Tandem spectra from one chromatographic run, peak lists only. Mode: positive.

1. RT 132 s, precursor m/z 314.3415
#mass,Relative
54.9400,6714
57.0510,662
73.0751,158
78.9290,310
80.9660,3538
91.0220,10000
92.0210,6040
97.1171,318
99.0460,1046
99.9980,213
109.0500,156
111.1140,187
149.0280,4680
150.0430,3254
153.0660,244
224.1130,149
225.1320,8711
226.0520,177

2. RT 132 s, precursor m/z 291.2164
#mass,Relative
56.9920,4612
95.0230,2341
104.9590,1355
107.0500,1494
109.0350,1407
110.9330,1481
120.9911,10000
123.1270,1480
151.0370,2028
177.0150,1225
179.1490,2287
184.9191,1246
193.0651,1696
197.0410,4002
203.1441,1286
231.2251,2030
244.9300,2236
273.2460,4088

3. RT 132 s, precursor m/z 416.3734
#mass,Relative
70.9821,2754
72.9710,720
84.9810,1083
90.9681,898
98.9771,578
100.9131,499
111.0770,2018
119.0220,10000
129.1400,1348
146.9930,1289
220.0300,486
255.1091,2062
263.9371,1469
344.8961,620
345.3730,854
345.9611,1956
363.1121,552
380.0180,453

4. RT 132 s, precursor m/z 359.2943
#mass,Relative
54.9760,482
56.9190,199
72.9530,372
81.0871,257
91.0220,366
99.0070,10000
100.1281,3281
111.1480,169
149.0830,248
177.1420,697
189.0880,175
225.1810,146
226.0610,363
238.1271,347
259.7780,149
269.1720,416
270.0790,1871
341.1741,375

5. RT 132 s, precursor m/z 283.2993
#mass,Relative
54.9670,1356
55.9470,427
56.9230,273
70.9651,158
88.0070,4185
89.0500,1931
116.1550,111
142.0710,9150
143.0831,10000
143.8200,168
144.9810,148
148.9160,114
182.0980,138
214.1051,112
267.1761,104
270.0730,134

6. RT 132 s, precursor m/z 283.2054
#mass,Relative
54.9501,1234
86.0650,107
88.0820,3933
142.0231,10000
211.0381,122

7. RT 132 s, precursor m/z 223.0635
#mass,Relative
54.9401,10000
56.9750,382
69.0041,461
78.9990,1183
81.0380,3188
95.0940,373
97.0970,134
99.0280,302
104.9670,2888
109.0820,147
111.0110,115
123.0870,289
126.9621,139
147.0180,433
150.9731,146
165.1880,145
197.0920,296
207.0121,117

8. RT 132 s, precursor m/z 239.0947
#mass,Relative
54.9500,4260
56.9320,7104
69.0680,3652
83.1130,4214
85.9800,2490
94.9960,4392
97.0961,2966
100.0440,2316
105.0311,2316
109.0750,1962
111.0750,2507
125.0260,2405
156.9390,5923
158.8820,3430
196.9230,10000
198.9541,2979
212.9641,4104
223.1611,5059

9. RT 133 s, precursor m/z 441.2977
#mass,Relative
58.9420,3599
99.0170,10000
100.0280,5522
115.1050,891
164.1351,538
189.0331,717
210.1340,919
292.9111,568
301.0691,1801
308.3740,716
334.9090,740
335.3150,620
338.9790,615
351.9500,865
352.2940,649
352.9800,7212
371.1241,1179
425.0670,726

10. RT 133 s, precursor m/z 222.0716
#mass,Relative
54.9820,469
72.9270,6748
74.0431,3289
87.0830,1012
90.9871,9026
92.0141,4339
93.0570,362
94.9270,610
96.1341,936
109.9540,408
139.9590,515
144.0941,311
149.8970,542
162.1591,723
175.9970,331
180.1400,650
203.9790,10000
207.9740,475

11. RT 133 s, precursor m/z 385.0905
#mass,Relative
73.0780,1573
91.0611,1956
99.0201,5029
149.0141,1702
160.0120,850
167.1120,1709
169.9750,339
216.0830,416
221.0401,3782
225.0831,10000
225.9670,334
226.9931,1693
239.1000,4849
243.9391,720
281.0321,302
295.0660,1829
299.1100,2010
312.9450,584

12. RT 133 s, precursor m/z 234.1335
#mass,Relative
56.9981,9727
58.9460,325
80.9460,430
95.0720,482
101.0810,589
109.0830,601
123.0041,743
132.9850,394
135.1661,309
147.0840,278
150.9980,386
173.1120,325
174.1361,414
175.0711,549
179.0211,10000
199.0741,287
217.0680,541
217.9940,402

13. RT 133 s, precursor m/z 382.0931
#mass,Relative
59.0081,2620
87.0501,1219
101.1181,1616
114.9320,655
117.0161,874
142.0380,969
164.1291,3982
196.9831,2556
215.0440,692
234.9091,717
240.9320,10000
258.9620,3889
266.2650,666
285.7570,1207
313.9930,1392
321.1760,1030
347.0110,1266
365.4011,864

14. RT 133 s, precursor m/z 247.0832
#mass,Relative
54.9460,1517
56.9070,3284
58.9320,1316
68.9550,1431
69.9891,1273
100.0571,3577
107.0330,1215
110.9881,1569
115.0610,1710
116.1371,2242
123.0411,1277
135.0601,2576
149.0140,2030
159.0451,2166
172.9900,3147
201.1210,3010
224.0110,10000
229.1190,2505

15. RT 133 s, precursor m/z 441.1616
#mass,Relative
58.9620,2935
70.9090,594
98.9931,10000
100.0750,2449
117.0560,821
123.0100,739
174.9960,898
183.0480,588
195.9981,603
206.0370,804
217.9250,569
292.7691,608
301.2100,817
353.0161,1667
353.3220,740
365.0401,577
404.3860,609
406.9440,696

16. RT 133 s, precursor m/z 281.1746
#mass,Relative
56.9400,6549
72.9550,8456
79.0400,2606
91.0130,9193
94.9871,6306
96.9530,4014
105.1161,2759
111.0881,4301
123.0630,3995
137.1270,3118
149.0090,2664
165.0871,3795
179.1631,2694
263.0790,5241
264.8941,3722
265.2320,6685
266.7440,9193
267.0601,10000

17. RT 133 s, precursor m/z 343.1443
#mass,Relative
56.9300,2418
72.9490,9668
91.0561,5488
92.0970,965
92.9300,1083
99.0060,1125
101.0071,958
104.9170,6099
123.1380,919
163.0970,10000
201.9651,3645
207.0580,1230
214.9890,1048
220.0090,6831
245.2370,1370
325.1070,1387
326.7060,947
327.0370,2676

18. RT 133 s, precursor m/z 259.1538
#mass,Relative
54.9690,3291
56.9470,3383
71.0391,3165
80.8890,3383
94.9100,3564
99.0170,3572
100.9640,3021
105.0930,2816
109.1300,3143
111.0621,6491
128.9710,8710
139.0050,2993
158.9131,8827
174.9500,4065
213.0891,3901
215.1500,10000
217.1540,5397
241.1440,4664

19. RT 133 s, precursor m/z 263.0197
#mass,Relative
56.9721,3946
69.0120,3128
81.0470,5849
85.0590,4612
109.1380,4907
121.1610,4120
123.0890,4926
125.0021,2824
132.9911,6616
151.1110,3752
156.9850,4702
161.1430,4295
163.0920,5535
165.1590,3707
175.0790,3607
186.9700,5818
189.0910,4012
245.1140,10000

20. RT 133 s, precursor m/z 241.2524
#mass,Relative
56.9160,6053
69.0690,8024
83.0380,3717
85.0950,2426
95.0790,2729
97.0440,5000
105.0480,4128
111.0790,2507
113.1090,4186
113.9960,2463
121.1510,3333
123.0940,4947
139.0721,2431
156.9480,5536
159.0471,5106
167.0661,2715
196.9800,10000
213.0930,4271

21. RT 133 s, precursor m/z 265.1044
#mass,Relative
54.8990,5454
56.9910,10000
58.9730,3939
69.0360,4065
71.0590,4300
80.9800,3189
93.0280,3526
95.1240,5922
106.9851,3782
109.0790,5853
111.0520,4925
121.0561,3338
135.0260,7078
149.0101,3445
159.0480,4461
177.1051,5952
195.2271,4229
247.1300,8614

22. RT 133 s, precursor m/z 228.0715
#mass,Relative
54.9600,10000
55.9420,5205
56.9660,1724
59.9320,2519
66.9730,1018
68.9370,1327
70.9620,1461
72.9831,1394
81.1020,1609
83.0340,4673
84.0630,3169
95.0940,2975
105.1101,824
109.1421,1757
133.0630,1010
175.0840,935
200.0780,2466
210.1530,1869

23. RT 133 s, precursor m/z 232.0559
#mass,Relative
54.9960,2539
56.9070,1490
69.9810,1726
91.0260,3919
97.0681,4668
99.0050,10000
100.9761,1397
104.9651,1818
106.9670,2323
109.1081,2950
127.0151,1298
137.0670,3444
148.1241,2573
150.0261,1419
155.1300,2631
179.0541,1629
196.1481,1671
203.9891,7638

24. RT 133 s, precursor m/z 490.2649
#mass,Relative
91.0680,1465
99.0180,10000
103.0821,1370
108.0720,1355
120.1620,1897
133.1760,1174
148.9530,1681
225.1540,2119
280.2160,1952
297.9601,1200
310.1540,1149
352.0770,1203
358.8440,2012
400.9501,1252
419.8470,3123
420.2190,2122
436.3701,1798
458.4151,1241

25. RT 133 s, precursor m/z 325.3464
#mass,Relative
54.9720,2618
56.9961,10000
58.8880,2873
69.0650,3788
70.9860,5233
83.0450,2576
85.0400,2989
86.0780,1791
91.0021,1362
97.0080,1363
101.0530,2356
109.1491,2764
137.0331,3257
148.8581,1400
169.0190,1461
186.9671,1317
194.9481,1989
307.1910,5174

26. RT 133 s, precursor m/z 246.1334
#mass,Relative
54.9950,2739
69.0590,6172
73.0691,1289
82.9861,3005
96.9820,1697
101.0790,1411
110.9700,2483
115.0940,10000
123.0380,1647
129.0990,1083
141.1441,2014
155.1410,1554
159.9970,1103
162.0230,2883
164.0550,926
204.1020,1138
218.1590,3301
229.2200,1013

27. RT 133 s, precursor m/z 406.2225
#mass,Relative
71.0530,3118
72.9580,3518
96.0730,1808
135.0500,10000
179.0530,2725
196.9870,1678
217.8920,2109
223.1001,6182
225.1560,1779
227.0960,6792
241.0480,4792
243.0610,2020
265.0061,3110
298.1170,1572
299.1920,1576
307.6710,1891
388.1760,2908
389.0760,3132

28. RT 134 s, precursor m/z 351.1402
#mass,Relative
56.8910,1308
58.9040,1564
64.9341,1860
83.0020,939
101.0720,10000
123.0211,1240
133.0850,1135
146.9610,979
172.0810,897
203.0191,1210
209.8470,962
210.1840,1570
220.9311,1025
228.2660,3437
277.2630,900
279.1360,1108
304.9771,1887
333.2730,3304

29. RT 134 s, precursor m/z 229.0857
#mass,Relative
55.0470,1793
57.0560,743
68.9680,2484
83.0760,1025
88.0860,1093
95.0821,1130
97.0050,552
100.1141,10000
100.9390,656
105.0321,497
108.0390,7046
108.9930,712
111.0370,467
114.0950,2126
115.0610,1027
122.9840,459
151.0600,957
211.0911,516

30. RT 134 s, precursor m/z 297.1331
#mass,Relative
54.9891,3721
69.0581,1750
71.0681,1572
74.9421,3030
81.0341,1595
85.9160,2327
87.9741,1794
91.1000,3506
97.1160,1896
99.0630,3081
179.1241,1726
225.0220,2671
225.9930,6274
226.8020,2915
227.1390,3511
228.0130,10000
280.1280,1523
284.1031,2266

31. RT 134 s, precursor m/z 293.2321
#mass,Relative
56.9630,1653
58.9450,1241
69.0461,1294
83.0680,1260
95.0450,1119
101.0260,10000
107.1100,869
109.1360,696
121.0501,642
123.0260,2341
147.1030,862
148.9530,3127
165.1131,804
181.0181,701
209.2310,644
229.1100,681
247.2160,886
275.1920,1425

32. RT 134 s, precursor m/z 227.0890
#mass,Relative
54.9321,10000
57.0120,388
69.0711,230
73.0301,1802
80.9751,227
83.0630,5161
84.9730,201
90.9950,163
95.0630,310
107.1120,237
109.0860,366
110.9520,145
113.0491,126
120.0100,124
121.0861,406
123.0571,417
149.0630,216
209.1510,1118

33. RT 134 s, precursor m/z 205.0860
#mass,Relative
56.9301,3120
86.1150,3506
88.0150,4133
92.9811,3010
94.0890,3389
100.0080,8408
104.9130,3174
119.0290,3823
125.0910,2832
134.9840,2935
136.1560,2871
146.0771,3035
148.9220,2930
150.0410,10000
160.9221,2705
167.9270,4109
178.0871,3096
187.8980,7490

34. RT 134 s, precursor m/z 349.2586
#mass,Relative
56.9510,1274
58.9350,653
81.1070,504
98.8951,597
109.0950,482
122.9440,291
129.1080,303
134.9670,337
145.0980,305
147.0000,10000
148.9120,1938
169.0930,558
199.0630,383
229.0650,1667
231.0970,328
235.2351,347
260.0100,292
331.3701,458

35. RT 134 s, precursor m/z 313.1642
#mass,Relative
56.9821,320
68.9541,101
71.0711,126
79.0940,355
81.0061,2434
91.0871,10000
92.0540,5552
97.0231,199
99.0301,602
125.1121,135
148.9720,3979
149.9091,2937
152.9780,176
225.1250,5786
225.9661,435
227.9110,107

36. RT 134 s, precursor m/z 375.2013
#mass,Relative
99.0591,10000
124.9240,1546
135.9350,1327
185.0631,1623
188.8940,1863
197.9230,1936
210.7741,1304
213.0071,1868
226.9321,1413
253.8570,1692
273.2050,1705
287.1770,3045
289.1090,1621
306.8780,1861
317.2960,1388
339.0891,3160
356.9990,7951
357.3240,2985

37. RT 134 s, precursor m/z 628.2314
#mass,Relative
166.9951,3367
221.1020,10000
222.1221,4392
222.9280,5039
223.9191,6724
224.9330,6543
225.9830,3936
226.9481,3574
228.0231,5054
239.2140,5122
241.0551,8477
295.1830,3384
297.0810,5625
355.1630,5581
357.0840,5435
360.9460,5713
372.1781,3845
373.3190,4094

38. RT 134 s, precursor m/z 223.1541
#mass,Relative
57.0041,202
58.9260,245
72.9741,1335
74.9340,372
81.0620,234
91.0281,1155
93.0370,957
95.0791,370
107.0330,249
109.1090,252
121.1050,416
123.0570,357
135.1140,301
149.0020,10000
163.0680,253
177.0730,618
205.0700,265
209.0130,524

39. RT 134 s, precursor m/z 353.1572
#mass,Relative
56.9980,3205
69.0270,1591
71.0011,1308
81.0180,1269
95.0370,2001
99.0551,10000
100.0351,1953
113.0270,1081
122.9570,1065
148.9370,1192
164.9291,1171
175.0160,1163
179.0531,1059
190.9560,1110
230.1111,1425
237.1620,1681
275.2330,1415
317.3110,1290

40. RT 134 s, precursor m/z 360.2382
#mass,Relative
54.9670,1218
55.9690,503
99.0270,10000
101.0830,3103
102.0571,595
104.9871,1167
115.1220,1602
142.1520,2306
163.0090,4446
187.0141,480
219.1341,574
225.1151,619
269.3121,616
271.2580,720
288.0101,474
289.2030,498
307.0021,668
342.1190,631

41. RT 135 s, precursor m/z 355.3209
#mass,Relative
56.9370,293
67.0300,428
71.0211,547
72.9410,2959
83.1020,229
85.0470,432
91.0650,10000
93.0040,389
95.0261,407
109.0620,292
123.0550,360
142.9420,263
199.1560,253
227.8860,341
269.0310,1586
285.0490,6450
287.0791,322
303.0150,2345

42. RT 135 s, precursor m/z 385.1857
#mass,Relative
72.9720,2020
91.0491,2705
92.0300,1210
98.8920,1332
149.0280,2593
167.0620,1947
221.1130,2253
222.0491,4126
225.0341,9937
226.0680,10000
227.0251,1626
228.0920,1460
239.0941,3499
240.0120,5332
244.9930,1472
296.0590,3069
299.1651,1711
300.0030,4526

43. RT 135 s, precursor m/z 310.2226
#mass,Relative
56.9250,786
58.9971,4043
59.9460,1683
69.0730,406
90.9270,417
101.0730,10000
103.0641,625
131.0510,381
137.1251,388
149.1010,370
158.8921,474
181.0020,548
182.0790,393
215.0730,805
239.2130,500
264.1081,484
265.0970,1266
292.0641,754

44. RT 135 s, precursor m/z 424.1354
#mass,Relative
56.9010,4849
90.9681,4629
98.9611,10000
100.0100,9204
127.1261,7769
141.9020,9106
166.9790,7183
210.8881,3938
251.1390,4727
283.9060,4321
284.9061,4736
293.1460,3486
321.0550,3748
327.2710,4319
339.9541,4211
364.9030,4668
379.4610,3530
407.0480,6616

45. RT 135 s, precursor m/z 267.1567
#mass,Relative
57.0460,9170
69.0350,3037
71.0460,3054
81.0570,3831
83.1021,3085
84.9980,6615
95.0620,5086
97.0561,3474
99.1080,6231
109.0530,5067
123.0341,4081
133.0660,3474
147.1610,3015
151.0731,3455
189.1360,2970
192.9870,3845
207.2290,2603
249.0000,10000

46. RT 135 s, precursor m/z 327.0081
#mass,Relative
56.9790,601
73.0421,921
91.0801,753
98.9340,3938
111.0110,499
116.9420,395
122.9891,702
174.8770,344
205.0110,343
216.2030,556
221.0540,7285
225.0531,3513
229.2140,579
234.2651,522
239.1051,10000
242.8120,516
251.0890,428
293.1241,735

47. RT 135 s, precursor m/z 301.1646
#mass,Relative
56.9350,4643
82.9790,3721
94.9990,4599
98.9990,9210
113.0870,6164
125.9990,3389
133.0321,3905
158.9880,3765
171.1491,3411
173.0891,7838
183.0850,3941
204.9230,3156
215.0421,4887
215.9690,3466
241.7540,7426
254.7640,5220
255.1570,3271
283.0500,10000

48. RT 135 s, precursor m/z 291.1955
#mass,Relative
56.9150,10000
80.9090,2449
95.0830,3175
96.9700,1827
105.0880,3298
109.1190,2277
120.9190,9007
148.9351,2126
150.9301,1748
158.9730,2311
175.0310,2758
197.0980,5781
213.2190,2510
217.0971,1731
230.9540,2314
243.1710,1974
249.0451,2789
273.2500,5964

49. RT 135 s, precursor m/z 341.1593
#mass,Relative
54.9590,1083
57.0791,488
69.0490,318
73.0360,9385
81.0210,332
83.0011,495
85.0720,256
91.0680,8550
95.0510,287
97.0171,293
99.0721,10000
109.0961,370
124.9860,329
160.8671,299
176.9531,283
269.2100,256
323.1960,486
324.9700,2017

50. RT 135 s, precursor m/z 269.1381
#mass,Relative
54.9460,3008
56.9890,4282
58.0540,620
68.9591,701
71.0501,1965
82.0091,978
83.0191,1132
84.8760,732
87.8770,677
96.9650,872
99.0110,10000
100.0710,6772
109.0560,671
125.1180,597
158.1451,3774
185.0921,936
223.9880,882
253.0430,687

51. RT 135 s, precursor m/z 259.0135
#mass,Relative
54.9651,5867
57.0130,3351
69.0390,3446
99.0720,8371
101.0451,7049
109.1021,4217
111.0600,8991
123.1300,4391
129.0410,6591
130.0180,3933
138.9871,3014
157.0251,3835
158.9280,10000
175.1090,3730
189.0080,3574
196.9050,3119
213.0291,6342
215.0411,9612

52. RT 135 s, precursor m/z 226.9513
#mass,Relative
54.9631,10000
56.9700,276
68.9650,310
72.9810,2070
81.0940,137
83.0691,4939
91.0011,210
93.0070,147
95.0690,257
97.0650,221
109.0281,156
121.0810,266
123.0540,295
125.0131,162
135.0330,145
149.0850,171
181.1011,157
209.1801,710

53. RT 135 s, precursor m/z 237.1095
#mass,Relative
55.0611,4466
58.9500,9946
83.0501,4017
85.0490,3263
92.9490,3499
95.0670,6476
106.9521,4664
121.0891,6898
123.1151,3631
136.9350,4201
140.9710,3722
159.0651,6798
177.0540,4003
179.0840,4746
181.0731,4078
191.1620,4968
219.1071,4648
220.1050,10000

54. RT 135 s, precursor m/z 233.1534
#mass,Relative
56.9791,8842
59.0121,7545
68.9541,4525
71.0631,3159
81.0640,2713
97.0440,2546
106.9950,2881
117.0320,3399
135.0740,2588
149.1680,5426
158.9360,5625
163.0011,3596
173.0121,5064
174.8800,3269
176.8940,3324
187.0110,6561
191.1200,3347
215.0840,10000

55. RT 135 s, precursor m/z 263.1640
#mass,Relative
81.0200,6399
95.1181,6076
105.0120,4781
107.0620,4644
109.0720,10000
112.9421,4502
121.0560,4069
123.1071,5747
133.1130,5010
135.1280,8710
136.8360,4749
144.9571,5047
149.1020,7779
160.9720,4577
204.9890,3964
217.1640,6863
235.2810,5219
245.1460,8342

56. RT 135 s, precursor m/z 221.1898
#mass,Relative
56.9981,388
73.0380,8906
74.9991,398
77.0010,486
91.0331,10000
93.0291,297
95.0510,2725
96.0670,274
105.1030,783
109.1101,304
121.0821,338
123.1270,290
137.0710,305
142.9991,671
161.0450,558
175.1590,421
179.0320,490
206.9851,380

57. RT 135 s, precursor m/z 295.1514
#mass,Relative
57.0451,692
58.9100,169
72.9960,2053
74.9460,110
83.0680,112
85.0290,113
91.0051,2107
137.0510,113
175.0811,115
209.1340,115
221.1281,147
225.0811,10000
227.0300,1512
229.0020,216
277.0691,188

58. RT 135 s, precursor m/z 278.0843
#mass,Relative
60.0000,10000
81.0510,454
94.9920,539
97.1021,352
128.0821,349
145.9441,789
146.9170,382
158.0350,750
169.0040,459
172.2241,405
184.1040,696
203.1300,358
218.2160,367
218.9550,500
222.2551,576
236.2140,1438
253.0330,415
260.2430,475

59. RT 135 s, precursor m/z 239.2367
#mass,Relative
56.9590,3216
70.9981,1189
72.9921,3403
82.9941,922
85.0930,883
91.0201,6910
95.1000,1412
97.0191,1262
105.0001,5239
109.0640,923
123.1261,3274
133.0020,1757
161.0711,1101
163.0010,2039
165.0390,1254
179.0730,899
193.2180,1131
221.0780,10000

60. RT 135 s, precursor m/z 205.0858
#mass,Relative
56.9230,4644
69.0050,3032
73.0420,10000
80.9250,3064
94.9390,5713
105.0620,3875
107.0380,3364
119.1520,3313
121.0550,4275
123.0950,7568
133.0490,3005
137.0771,4670
147.1320,4751
149.0580,5264
151.0120,4124
161.0560,3105
165.0511,3464
189.0801,6934

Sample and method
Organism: Homo sapiens
Mass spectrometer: Orbitrap Eclipse
Preparation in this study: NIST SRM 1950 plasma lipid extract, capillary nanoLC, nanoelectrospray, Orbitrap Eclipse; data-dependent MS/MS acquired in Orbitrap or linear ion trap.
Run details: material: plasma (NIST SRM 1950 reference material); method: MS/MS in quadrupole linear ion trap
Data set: Maximizing MS/MS Acquisition for Lipidomics Using Capillary Separation and Orbitrap Tribrid Mass Spectrometer
